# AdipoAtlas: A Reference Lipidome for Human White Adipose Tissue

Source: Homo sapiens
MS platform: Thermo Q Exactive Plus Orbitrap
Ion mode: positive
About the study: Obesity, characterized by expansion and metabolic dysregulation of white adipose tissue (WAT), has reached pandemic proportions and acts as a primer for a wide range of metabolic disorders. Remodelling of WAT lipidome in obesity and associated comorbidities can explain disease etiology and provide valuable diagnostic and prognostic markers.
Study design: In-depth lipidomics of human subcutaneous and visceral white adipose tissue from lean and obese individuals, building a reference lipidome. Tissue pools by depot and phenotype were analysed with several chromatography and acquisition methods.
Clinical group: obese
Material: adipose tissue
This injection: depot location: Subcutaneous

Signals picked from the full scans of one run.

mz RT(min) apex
471.073 1.40 1.3e6
277.128 1.40 6.3e5
214.084 1.41 7.2e5
205.075 1.41 5.3e5
267.001 1.42 1.1e6
268.999 1.42 5.2e5
214.180 1.43 2.5e6
236.162 1.43 6.4e5
239.085 1.44 1.0e6
246.243 1.46 5.8e5
214.084 1.47 5.9e5
214.105 1.48 6.9e5
333.217 1.49 5.5e5
163.075 1.51 1.6e6
441.788 1.51 1.1e6
261.110 1.51 6.4e5
190.126 1.51 5.4e5
193.159 1.52 1.3e6
251.162 1.52 1.1e6
214.105 1.52 9.9e5
223.097 1.52 8.4e5
308.028 1.53 2.6e6
239.128 1.53 1.5e6
175.148 1.53 6.0e5
442.290 1.53 5.4e5
211.169 1.54 1.0e6
310.026 1.56 1.2e6
149.023 1.59 2.2e6
219.095 1.59 1.3e6
214.085 1.62 7.2e5
299.121 1.63 1.6e6
304.263 1.63 5.8e5
250.178 1.65 4.0e6
266.152 1.66 9.7e5
273.254 1.67 1.5e6
103.956 1.72 1.2e6
406.203 1.74 1.5e6
252.217 1.75 6.4e5
235.190 1.78 1.5e6
100.076 1.80 5.3e6
355.213 1.80 9.1e5
137.046 1.80 5.9e5
214.084 1.81 6.5e5
214.095 1.81 6.0e5
357.956 1.83 5.2e5
177.055 1.86 1.4e6
369.233 1.86 8.1e5
214.084 1.87 6.7e5
225.196 1.90 3.7e6
146.980 1.94 4.1e6
167.013 1.94 1.1e6
226.123 1.95 2.4e6
451.163 1.95 7.4e5
240.196 1.96 8.5e5
322.259 1.99 2.1e6
255.157 1.99 1.6e6
308.126 1.99 7.9e5
240.051 1.99 5.6e5
214.084 2.00 6.6e5
287.147 2.03 3.8e6
299.183 2.03 9.4e5
233.175 2.05 3.6e6
384.772 2.06 6.6e5
118.065 2.07 2.2e6
103.956 2.07 1.1e6
249.206 2.07 8.1e5
119.086 2.10 9.5e5
331.002 2.11 1.3e6
100.076 2.12 5.5e6
327.008 2.12 5.1e6
251.000 2.12 7.2e5
249.185 2.12 5.7e5
119.086 2.16 1.9e6
339.154 2.17 8.4e5
365.277 2.17 7.0e5
343.295 2.19 1.6e6
119.086 2.20 2.2e6
214.084 2.22 6.8e5
146.980 2.23 3.8e6
311.185 2.23 6.9e5
286.201 2.23 5.4e5
100.076 2.25 5.3e6
119.086 2.25 3.3e6
214.084 2.27 6.8e5
274.274 2.29 1.6e6
214.084 2.29 7.0e5
141.000 2.30 2.9e6
172.170 2.33 8.7e5
135.080 2.34 1.0e6
250.119 2.35 4.9e6
125.986 2.35 1.6e6
135.080 2.38 1.1e6
141.000 2.40 2.6e6
103.956 2.40 1.2e6
214.085 2.40 6.9e5
272.258 2.42 7.2e5
120.089 2.42 6.1e5
116.053 2.42 5.4e5
437.193 2.43 3.0e6
453.167 2.43 1.5e6
114.092 2.43 8.6e5
135.080 2.44 1.6e6
281.138 2.45 1.9e6
100.076 2.48 5.5e6
105.034 2.48 5.4e5
214.084 2.49 6.3e5
149.060 2.51 2.4e6
225.091 2.52 1.0e6
332.149 2.52 9.7e5
256.227 2.52 5.4e5
337.105 2.54 6.1e5
315.123 2.55 1.3e6
312.159 2.58 5.7e6
245.111 2.58 1.2e6
167.013 2.59 9.8e5
214.084 2.62 6.1e5
214.253 2.63 5.9e5
100.076 2.64 5.3e6
191.179 2.70 1.1e6
219.174 2.70 7.1e5
135.117 2.70 6.4e5
153.127 2.70 6.3e5
209.190 2.71 1.1e6
363.157 2.73 8.2e5
379.131 2.74 1.7e6
386.232 2.74 8.8e5
100.076 2.76 5.2e6
214.084 2.76 6.4e5
100.076 2.79 5.2e6
214.095 2.83 7.7e5
332.280 2.90 5.1e5
146.980 2.91 3.6e6
311.126 2.91 6.1e5
141.000 2.92 2.8e6
214.084 2.92 8.0e5
376.306 2.93 5.5e5
461.251 2.94 6.1e5
249.196 3.01 6.5e5
325.201 3.05 1.3e6
100.076 3.06 5.1e6
214.085 3.07 6.2e5
277.180 3.12 1.4e6
327.078 3.18 1.2e6
214.084 3.19 7.3e5
266.150 3.25 1.1e6
310.235 3.26 6.6e5
288.253 3.27 1.2e6
214.094 3.32 6.3e5
214.084 3.33 7.8e5
291.195 3.34 6.9e5
214.095 3.36 7.8e5
309.206 3.38 4.5e6
214.085 3.38 7.1e5
244.227 3.45 1.6e6
322.238 3.48 2.8e6
277.180 3.48 2.5e6
203.107 3.48 1.0e6
474.306 3.48 6.2e5
161.096 3.49 1.1e6
249.185 3.55 1.7e6
236.173 3.55 1.4e6
305.168 3.55 1.1e6
233.211 3.57 1.2e6
452.322 3.58 1.5e6
163.075 3.60 4.1e6
436.296 3.60 1.7e6
411.258 3.60 5.8e5
365.136 3.60 5.8e5
343.154 3.61 2.6e6
218.129 3.61 1.4e6
360.180 3.61 1.0e6
388.212 3.61 6.1e5
119.086 3.64 1.0e6
214.084 3.64 7.5e5
114.092 3.70 1.0e6
284.222 3.70 7.1e5
371.327 3.70 6.7e5
155.047 3.75 2.1e6
309.206 3.75 1.4e6
433.178 3.75 5.1e5
312.230 3.76 1.7e6
214.084 3.78 8.2e5
301.216 3.78 5.4e5
516.259 3.80 5.4e5
200.201 3.81 4.2e6
146.980 3.83 3.8e6
308.279 3.85 9.1e5
437.374 3.85 6.5e5
273.221 3.86 5.4e5
247.227 3.87 1.6e6
264.253 3.87 6.2e5
396.332 3.87 5.1e5
352.306 3.89 5.2e5
455.284 3.89 5.2e5
291.253 3.89 7.2e5
323.222 3.91 2.4e6
289.216 3.91 1.1e6
214.084 3.91 8.9e5
313.143 3.91 7.3e5
286.238 3.91 6.3e5
